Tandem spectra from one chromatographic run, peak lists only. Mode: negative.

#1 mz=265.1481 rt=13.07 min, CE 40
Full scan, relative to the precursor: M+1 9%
major [>10%]: 265.148 96.959 | minor [<10%]: 245.007 244.985 224.997 216.990 204.991 185.002 178.992 68.994

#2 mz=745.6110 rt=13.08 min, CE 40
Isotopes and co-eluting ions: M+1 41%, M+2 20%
major [>10%]: 735.218 699.609 666.077 611.709 566.848 556.076 468.244 438.924 61.987

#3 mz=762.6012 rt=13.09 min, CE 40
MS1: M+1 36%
major [>10%]: 255.233 61.987 | minor [<10%]: 736.464

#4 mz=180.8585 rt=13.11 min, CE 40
major [>10%]: 180.858 163.887 | minor [<10%]: 164.895 161.001 160.985 136.983 132.990 92.992 79.956 68.994

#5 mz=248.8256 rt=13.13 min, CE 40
major [>10%]: 248.826 228.990 164.895 162.893 | minor [<10%]: 229.009 209.003 188.996 161.001 140.995 116.994

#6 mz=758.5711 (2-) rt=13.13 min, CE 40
major [>10%]: 758.571 297.280 295.264 281.248 | minor [<10%]: 1263.832 494.327 309.280 283.266 196.038 140.011

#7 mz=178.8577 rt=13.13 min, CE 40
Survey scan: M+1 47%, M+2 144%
major [>10%]: 178.858 162.893 161.885 | minor [<10%]: 159.006 134.987 130.992 116.919 111.004 92.994 90.997

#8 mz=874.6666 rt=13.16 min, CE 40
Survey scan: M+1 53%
major [>10%]: 61.987 | minor [<10%]: 797.658 78.957

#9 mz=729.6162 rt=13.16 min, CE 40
major [>10%]: 282.252 281.248 78.958 | minor [<10%]: 683.609 648.947 465.320 284.269 283.261 253.220 140.011

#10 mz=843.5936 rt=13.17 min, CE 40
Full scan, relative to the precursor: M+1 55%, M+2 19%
major [>10%]: 158.974 115.919 78.958 | minor [<10%]: 783.637 116.927

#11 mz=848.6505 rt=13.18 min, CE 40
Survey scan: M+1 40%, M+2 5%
major [>10%]: 78.957 61.987 | minor [<10%]: 798.661 771.641 168.042

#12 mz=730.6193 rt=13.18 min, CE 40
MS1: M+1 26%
major [>10%]: 684.618 669.150 438.301 389.954 309.280 283.253 282.253 281.250 236.824 78.958

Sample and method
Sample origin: Mus musculus
MS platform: Thermo Q Exactive Plus Orbitrap
Study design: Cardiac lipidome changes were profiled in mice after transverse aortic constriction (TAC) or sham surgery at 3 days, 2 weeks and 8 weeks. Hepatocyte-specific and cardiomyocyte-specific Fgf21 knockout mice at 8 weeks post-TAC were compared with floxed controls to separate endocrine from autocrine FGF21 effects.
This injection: genotype: hepatocyte-specific Fgf21 knockout (Alb-Cre); treatment: transverse aortic constriction; method: negative ion mode, reversed phase C18; time: 8 weeks post-surgery; material: heart
Study: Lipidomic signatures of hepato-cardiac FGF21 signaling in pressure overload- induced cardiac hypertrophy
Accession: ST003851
